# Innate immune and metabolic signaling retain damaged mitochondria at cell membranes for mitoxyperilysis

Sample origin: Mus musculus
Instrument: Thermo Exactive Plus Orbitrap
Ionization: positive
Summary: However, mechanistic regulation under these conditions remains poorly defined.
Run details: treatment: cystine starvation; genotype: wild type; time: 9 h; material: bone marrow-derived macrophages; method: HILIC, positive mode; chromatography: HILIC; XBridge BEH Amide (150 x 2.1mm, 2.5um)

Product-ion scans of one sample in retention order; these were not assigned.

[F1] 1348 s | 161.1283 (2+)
strong (>30%): 72.081 84.081
medium (5-30%): 130.086 144.102
weak (<5%): 161.128

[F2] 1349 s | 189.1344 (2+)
strong (>30%): 60.081 84.081 130.086
medium (5-30%): 70.065 74.071 116.071 144.113 189.135
weak (<5%): 144.138 172.108

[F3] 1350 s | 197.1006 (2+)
strong (>30%): 137.069 138.053 179.090 180.074
medium (5-30%): 111.984 132.958 150.969 155.974 162.064 173.985

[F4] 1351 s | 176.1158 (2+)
strong (>30%): 60.056 70.065 71.069 116.071 117.074 131.101 159.096
medium (5-30%): 61.053 61.059 176.116

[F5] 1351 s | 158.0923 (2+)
strong (>30%): 116.972 152.969 158.092
medium (5-30%): 70.065 98.975 112.087 116.071 131.995 134.959 141.147

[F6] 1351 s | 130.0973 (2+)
strong (>30%): 84.081

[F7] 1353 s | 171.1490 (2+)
strong (>30%): 72.044 89.071 171.149
medium (5-30%): 55.055 83.086
weak (<5%): 130.086

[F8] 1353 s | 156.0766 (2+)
strong (>30%): 110.071 132.958 150.969
medium (5-30%): 70.958 88.968 95.060 111.984 156.077
weak (<5%): 83.060 129.995

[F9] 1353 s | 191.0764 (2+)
strong (>30%): 191.077
weak (<5%): 73.028 84.081 130.086 131.090 132.091 135.117 145.101 173.096 214.695

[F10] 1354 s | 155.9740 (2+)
strong (>30%): 110.071 132.958 150.969
medium (5-30%): 70.958 88.968 95.060 111.984
weak (<5%): 72.937 129.995 155.974

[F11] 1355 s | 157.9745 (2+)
strong (>30%): 116.972 152.969
medium (5-30%): 57.935 70.065 98.975 112.087 116.071 131.995 134.959 141.147

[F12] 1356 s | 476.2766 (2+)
strong (>30%): 70.065 71.060 244.129 341.181
medium (5-30%): 88.087 147.077 276.671 541.321 552.337 580.331

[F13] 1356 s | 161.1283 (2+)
strong (>30%): 72.081 84.081
medium (5-30%): 87.044 130.086 144.102 161.128
weak (<5%): 133.065

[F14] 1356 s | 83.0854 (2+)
strong (>30%): 55.055
medium (5-30%): 83.086
weak (<5%): 53.039

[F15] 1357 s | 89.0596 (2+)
strong (>30%): 89.060
medium (5-30%): 72.044 72.081
weak (<5%): 51.234 53.718 54.153 58.029 64.043 77.342 102.024

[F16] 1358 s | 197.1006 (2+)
strong (>30%): 111.984 132.958 137.069 138.053 150.969 155.974 173.985 179.090 180.074
medium (5-30%): 162.064

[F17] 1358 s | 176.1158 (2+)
strong (>30%): 60.056 70.065 71.069 116.071 117.074 131.101 159.096
medium (5-30%): 61.053 61.059 176.116

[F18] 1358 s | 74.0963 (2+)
strong (>30%): 74.096
weak (<5%): 56.050 57.034

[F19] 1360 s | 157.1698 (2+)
strong (>30%): 58.065 140.143 157.170
medium (5-30%): 70.065 111.008 111.075
weak (<5%): 84.081 112.087 139.003 150.969

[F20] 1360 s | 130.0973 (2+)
strong (>30%): 84.081
medium (5-30%): 70.065

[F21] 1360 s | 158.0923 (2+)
strong (>30%): 116.972 152.969 158.092
medium (5-30%): 57.935 70.065 98.975 112.087 131.995 134.959 141.147

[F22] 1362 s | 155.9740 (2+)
strong (>30%): 70.958 110.071 111.984 132.958 150.969
medium (5-30%): 72.937 88.968 129.995 155.974 173.985

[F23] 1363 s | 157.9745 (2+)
strong (>30%): 116.972 152.969
medium (5-30%): 57.935 70.065 93.956 98.975 112.087 131.995 134.959 170.980

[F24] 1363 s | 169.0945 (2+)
strong (>30%): 81.070 109.065 123.080 169.095
medium (5-30%): 85.028 91.621 95.086 109.101 123.117 163.977

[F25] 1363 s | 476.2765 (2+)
strong (>30%): 70.065 71.060 244.129 341.181 580.331
medium (5-30%): 88.087 147.077 276.671 482.283 552.337

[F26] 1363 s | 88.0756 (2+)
strong (>30%): 70.065 88.076
weak (<5%): 60.045 71.049 72.998

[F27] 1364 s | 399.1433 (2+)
strong (>30%): 97.028 102.055 136.062 250.093
medium (5-30%): 56.050 61.011 74.060 145.032
weak (<5%): 74.024 298.096

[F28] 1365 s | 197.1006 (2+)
strong (>30%): 111.984 132.958 138.053 150.969 155.974 173.985 179.090
medium (5-30%): 129.995 137.069 180.074

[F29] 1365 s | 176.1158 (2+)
strong (>30%): 60.056 70.065 71.069 116.071 117.074 131.101 159.096
medium (5-30%): 61.059 116.972 176.116

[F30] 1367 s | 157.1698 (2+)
strong (>30%): 58.065 140.143 157.170
medium (5-30%): 70.065 111.008 111.075 132.958 139.003 150.969 151.970

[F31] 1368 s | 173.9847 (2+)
strong (>30%): 111.984 131.974 132.958 149.985 150.969 155.974 173.985
medium (5-30%): 70.958 88.968 129.995

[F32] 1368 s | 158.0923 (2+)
strong (>30%): 116.972 152.969
medium (5-30%): 57.935 70.065 93.956 98.975 112.087 131.995 134.959 158.092

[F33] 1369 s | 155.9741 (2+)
strong (>30%): 70.958 110.071 111.984 132.958 150.969
medium (5-30%): 72.937 88.968 129.995 155.974 173.985

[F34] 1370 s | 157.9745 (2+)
strong (>30%): 116.972 152.969
medium (5-30%): 57.935 70.065 93.956 98.975 112.087 131.995 134.959 170.980

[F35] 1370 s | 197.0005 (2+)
strong (>30%): 111.984 132.958 150.969 155.974 173.985
medium (5-30%): 70.958 129.995 137.069 138.053 179.090

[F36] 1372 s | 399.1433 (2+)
strong (>30%): 97.028 102.055 136.062 250.093
medium (5-30%): 56.050 74.060
weak (<5%): 61.011 74.024 145.032 298.096

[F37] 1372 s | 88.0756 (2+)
strong (>30%): 70.065 88.076
weak (<5%): 56.050 60.045 71.049 72.998

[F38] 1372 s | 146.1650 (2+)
strong (>30%): 72.081
medium (5-30%): 75.092 112.112 129.139 146.165
weak (<5%): 58.065 84.081

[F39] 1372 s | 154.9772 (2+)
strong (>30%): 131.961 149.972
medium (5-30%): 67.054 69.961 109.101 167.982
weak (<5%): 81.070 113.950 154.977 172.988

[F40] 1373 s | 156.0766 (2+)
strong (>30%): 70.958 110.071 111.984 132.958 150.969
medium (5-30%): 72.937 88.968 129.995 156.077 173.985

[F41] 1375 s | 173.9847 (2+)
strong (>30%): 111.984 131.974 132.958 149.985 150.969 155.974 173.985
medium (5-30%): 70.958 129.995 191.995

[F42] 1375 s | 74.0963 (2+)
strong (>30%): 74.096
weak (<5%): 56.050 57.034

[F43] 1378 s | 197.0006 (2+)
strong (>30%): 111.984 132.958 150.969 155.974 173.985
medium (5-30%): 70.958 129.995 137.068 138.053 179.090

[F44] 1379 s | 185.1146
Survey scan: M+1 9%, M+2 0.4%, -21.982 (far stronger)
strong (>30%): 185.115
weak (<5%): 68.997 71.049 87.100 97.065 97.101 107.086 121.101 129.018 149.096

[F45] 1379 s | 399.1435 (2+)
strong (>30%): 97.028 102.055 136.062 250.093
medium (5-30%): 56.050 61.011 74.060
weak (<5%): 74.024 145.032 163.042

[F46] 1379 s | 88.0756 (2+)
strong (>30%): 70.065 88.076
weak (<5%): 53.039 60.045 71.049 72.998

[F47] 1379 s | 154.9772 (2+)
strong (>30%): 131.961 149.972
medium (5-30%): 67.054 69.961 109.101 167.983
weak (<5%): 81.070 113.951 154.977 172.988

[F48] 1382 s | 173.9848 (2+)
strong (>30%): 111.984 131.974 132.958 149.985 150.969 155.974 173.985
medium (5-30%): 70.958 90.948 129.995

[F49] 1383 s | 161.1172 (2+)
strong (>30%): 72.081 87.044
medium (5-30%): 84.081 105.070 118.967 119.967 133.065 144.102
weak (<5%): 119.086 119.971

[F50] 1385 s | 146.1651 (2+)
strong (>30%): 72.081
medium (5-30%): 75.092 112.112 129.139 146.165
weak (<5%): 58.065 84.081

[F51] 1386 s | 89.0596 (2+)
strong (>30%): 89.060
medium (5-30%): 72.044 72.081
weak (<5%): 58.029 64.569 73.619 95.890 99.812 104.248 107.894

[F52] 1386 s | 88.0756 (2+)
strong (>30%): 70.065 88.076
weak (<5%): 60.045 71.049 71.069 72.998

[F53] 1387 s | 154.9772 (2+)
strong (>30%): 131.961 149.972
medium (5-30%): 67.054 69.961 109.101 167.983
weak (<5%): 81.070 113.951 154.978 172.988

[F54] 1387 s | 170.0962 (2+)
strong (>30%): 170.097
medium (5-30%): 92.049 93.057 111.092 124.087
weak (<5%): 68.050 70.065 109.076

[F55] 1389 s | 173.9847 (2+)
strong (>30%): 111.984 131.974 132.958 149.985 150.969 155.974 173.985
medium (5-30%): 70.958 90.948 129.995

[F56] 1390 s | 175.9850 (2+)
strong (>30%): 60.056 70.065 71.069 116.972 117.074 133.975 152.969 175.985
medium (5-30%): 131.995 159.096

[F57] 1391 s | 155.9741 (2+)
strong (>30%): 70.958 110.071 111.984 132.958 150.969
medium (5-30%): 72.937 88.968 129.995 155.974 173.985

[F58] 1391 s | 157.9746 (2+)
strong (>30%): 116.972 152.969
medium (5-30%): 57.935 75.945 93.956 98.975 131.995 134.959 170.980
weak (<5%): 175.985

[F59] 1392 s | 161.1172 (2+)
strong (>30%): 72.081 84.081 87.044 118.967 119.967 133.065
medium (5-30%): 105.070 119.086 144.102 154.965

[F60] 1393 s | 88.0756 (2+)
strong (>30%): 70.065 88.076
weak (<5%): 56.050 60.045 71.049 72.998
